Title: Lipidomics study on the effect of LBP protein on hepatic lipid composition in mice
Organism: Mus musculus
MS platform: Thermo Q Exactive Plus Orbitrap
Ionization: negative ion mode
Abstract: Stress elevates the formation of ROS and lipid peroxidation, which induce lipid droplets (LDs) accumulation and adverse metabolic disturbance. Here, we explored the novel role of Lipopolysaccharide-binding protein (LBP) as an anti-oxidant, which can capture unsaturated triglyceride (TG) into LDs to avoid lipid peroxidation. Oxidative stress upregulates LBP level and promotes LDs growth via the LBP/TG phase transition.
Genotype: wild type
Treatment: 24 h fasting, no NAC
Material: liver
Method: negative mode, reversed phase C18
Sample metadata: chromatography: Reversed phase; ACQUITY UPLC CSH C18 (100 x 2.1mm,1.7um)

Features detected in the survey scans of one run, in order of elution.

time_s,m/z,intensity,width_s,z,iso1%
265,447.271,6.9e4,11,-,-
265,491.321,6.8e4,9,-,-
265,615.169,6.7e4,13,-,-
265,765.439,6.4e4,9,-,-
265,437.268,6.4e4,9,-,-
265,436.283,6.2e4,11,-,-
266,403.306,4.9e5,9,1,23
266,743.365,4.4e5,11,1,55
266,1469.184,3.5e5,12,-,-
266,498.229,2.3e5,11,1,41
266,581.370,1.2e5,13,1,59
266,1081.906,1.2e5,9,-,-
266,451.325,1.1e5,12,-,-
266,326.904,9.0e4,27,-,-
266,424.177,9.0e4,16,-,-
266,523.252,8.5e4,12,-,-
266,424.912,6.9e4,26,-,-
266,343.249,6.5e4,27,-,-
266,397.226,6.5e4,22,-,-
268,780.522,7.2e5,15,1,63
268,1471.184,6.6e5,14,1,45
268,459.129,2.9e5,16,1,19
268,848.508,2.5e5,15,1,68
268,456.218,2.4e5,14,-,-
268,843.490,2.2e5,12,-,-
268,457.128,1.9e5,16,-,-
268,842.489,1.6e5,12,-,-
268,453.130,1.5e5,18,-,-
268,441.303,1.4e5,25,-,-
268,455.128,1.0e5,14,-,-
268,533.181,1.0e5,8,-,-
268,468.897,1.0e5,32,-,-
268,288.936,9.5e4,32,-,-
268,455.232,8.4e4,10,-,-
268,825.472,7.1e4,7,-,-
268,762.506,6.8e4,11,-,-
268,789.468,6.7e4,15,-,-
268,706.186,6.6e4,11,-,-
269,393.278,2.3e5,9,-,-
269,723.656,2.1e5,7,-,-
269,841.490,1.7e5,12,-,-
269,697.360,1.6e5,11,-,-
269,380.183,1.4e5,15,-,-
269,840.491,1.3e5,12,-,-
269,766.539,1.2e5,16,-,-
269,426.208,1.1e5,11,-,-
269,458.130,1.1e5,18,-,-
269,529.183,9.9e4,10,-,-
269,587.375,9.8e4,10,-,-
269,535.182,9.6e4,14,-,-
269,476.341,9.4e4,8,-,-
269,837.491,9.1e4,9,-,-
269,395.275,9.0e4,8,-,-
269,311.202,8.6e4,26,-,-
269,482.226,6.8e4,11,-,-
269,803.565,6.7e4,30,-,-
269,1527.106,6.4e4,14,-,-
270,301.217,9.5e4,6,-,-
270,814.525,8.9e4,16,1,49
270,379.922,7.5e4,30,-,-
270,301.227,7.1e4,7,-,-
270,398.171,6.6e4,16,-,-
270,532.182,6.2e4,10,-,-
272,440.224,2.6e5,17,-,-
272,545.350,1.0e5,20,-,-
272,456.321,8.8e4,22,-,-
272,454.322,8.1e4,21,-,-
272,733.337,6.8e4,8,-,-
273,808.574,4.3e5,11,1,46
273,749.612,1.7e5,12,1,46
273,416.143,9.6e4,20,-,-
273,807.577,8.9e4,11,-,-
273,781.557,6.5e4,15,-,-
273,931.595,5.9e4,14,1,65
276,734.504,7.2e4,13,1,58
277,457.206,1.2e5,11,1,32
277,431.299,1.1e5,29,-,-
279,508.357,1.3e5,22,1,37
279,374.270,9.6e4,13,1,41
279,660.406,7.6e4,29,1,61
280,688.438,2.6e5,11,1,51
281,370.279,9.0e4,18,-,-
281,509.330,7.1e4,10,-,-
281,576.431,6.5e4,11,1,39
283,307.264,1.9e5,11,1,25
283,672.443,1.8e5,8,1,50
283,620.412,8.9e4,13,1,42
283,405.195,8.5e4,12,-,-
283,582.415,8.3e4,12,1,33
283,483.315,7.6e4,7,-,-
283,494.197,7.1e4,10,1,41
284,452.187,3.8e5,12,1,35
284,341.270,1.4e5,14,1,25
284,714.454,1.1e5,10,1,63
284,436.192,8.8e4,12,1,37
284,423.185,5.7e4,11,-,-
287,804.507,5.1e5,14,-,-
289,821.496,6.1e4,12,1,54
290,872.494,1.3e5,12,1,54
291,492.346,4.8e5,14,1,19
291,805.511,2.5e5,11,1,33
291,400.157,1.9e5,38,-,-
291,789.472,7.5e4,15,1,54
291,940.482,7.5e4,11,1,56
291,435.348,6.3e4,10,-,-
293,379.158,4.4e5,74,-,-
294,423.327,2.3e5,10,1,35
294,493.334,1.1e5,11,1,40
294,356.163,1.1e5,27,-,-
294,830.523,8.1e4,14,1,54
294,518.361,6.3e4,13,1,29
297,424.156,1.5e5,63,1,27
297,384.161,7.5e4,65,-,-
298,430.333,1.1e5,11,1,30
298,701.427,6.1e4,13,-,-
300,655.422,2.3e5,11,1,43
300,967.572,7.9e4,13,1,63
303,839.487,3.1e5,15,1,53
303,494.362,3.1e5,13,1,28
303,1091.578,1.3e5,11,1,74
304,589.390,9.1e5,10,1,36
304,657.377,3.0e5,11,1,34
305,369.174,9.4e5,10,1,26
305,579.361,6.4e5,10,1,33
305,606.381,3.7e5,13,1,34
305,414.172,3.1e5,10,1,29
305,543.384,2.9e5,9,1,30
305,924.510,1.3e5,142,-,-
305,398.177,1.0e5,10,1,27
305,650.423,9.4e4,10,1,43
305,638.422,7.0e4,9,1,46
305,628.403,5.9e4,18,1,43
305,624.407,5.7e4,9,1,32
307,277.123,9.9e4,13,-,-
310,729.383,3.9e5,10,1,55
310,459.327,3.8e5,11,1,39
310,615.406,2.7e5,10,1,37
310,715.367,2.1e5,10,1,53
310,605.377,1.9e5,10,-,-
310,683.393,1.2e5,10,1,39
310,570.449,9.2e4,9,1,32
310,632.395,8.9e4,10,1,32
311,667.438,2.5e5,11,1,53
311,601.390,1.5e5,11,1,35
311,553.459,1.2e5,9,1,34
311,591.361,1.1e5,9,1,36
311,569.400,7.0e4,10,1,39
311,356.164,6.9e4,9,-,-
312,923.507,2.6e5,124,-,-
312,618.379,7.9e4,11,1,45
315,395.189,5.5e5,10,1,28
315,440.187,1.7e5,10,1,33
315,741.383,1.6e5,10,1,52
315,627.406,1.1e5,9,-,-
315,617.377,7.2e4,10,-,-
315,424.192,5.7e4,10,-,-
318,490.357,7.3e4,10,-,-
318,433.205,7.0e4,10,1,33
321,396.348,7.5e4,8,1,24
321,1122.379,6.0e4,59,-,-
322,815.488,4.6e5,20,1,56
325,741.472,1.0e5,10,1,46
328,803.531,1.0e5,10,1,42
329,882.551,1.8e5,16,1,53
329,827.488,7.8e4,8,1,55
329,367.906,6.6e4,37,-,-
329,408.161,5.9e4,65,1,28
331,588.171,3.2e5,10,1,38
331,459.221,1.8e5,8,1,38
331,578.142,1.3e5,10,-,-
331,504.219,8.7e4,8,1,37
331,588.431,7.4e4,10,-,-
332,479.224,2.5e5,11,1,37
332,459.327,2.4e5,13,1,39
332,427.216,6.1e4,8,-,-
334,489.253,6.8e5,10,1,37
334,750.535,3.8e5,8,1,42
334,624.425,2.4e5,10,1,36
334,1001.478,1.4e5,10,1,58
334,1069.466,8.2e4,10,1,69
334,216.376,7.7e4,10,-,-
334,427.322,6.7e4,8,-,-
334,359.153,6.1e4,8,-,-
334,650.441,5.7e4,11,-,-
335,933.491,3.3e5,10,1,59
335,841.503,6.6e4,15,-,-
338,818.556,3.8e5,8,1,48
338,505.333,3.2e5,8,1,41
338,987.622,9.8e4,7,1,71
338,1124.377,8.5e4,62,1,42
338,896.304,5.7e4,8,1,51
339,590.447,4.1e5,9,1,34
341,817.544,5.8e4,17,-,-
342,834.551,2.9e5,18,1,48
343,860.564,8.5e4,14,1,53
345,380.162,1.1e5,74,-,-
346,858.551,1.7e5,11,1,55
346,403.158,9.6e4,70,-,-
346,427.158,8.7e4,50,-,-
346,776.488,7.5e4,10,1,47
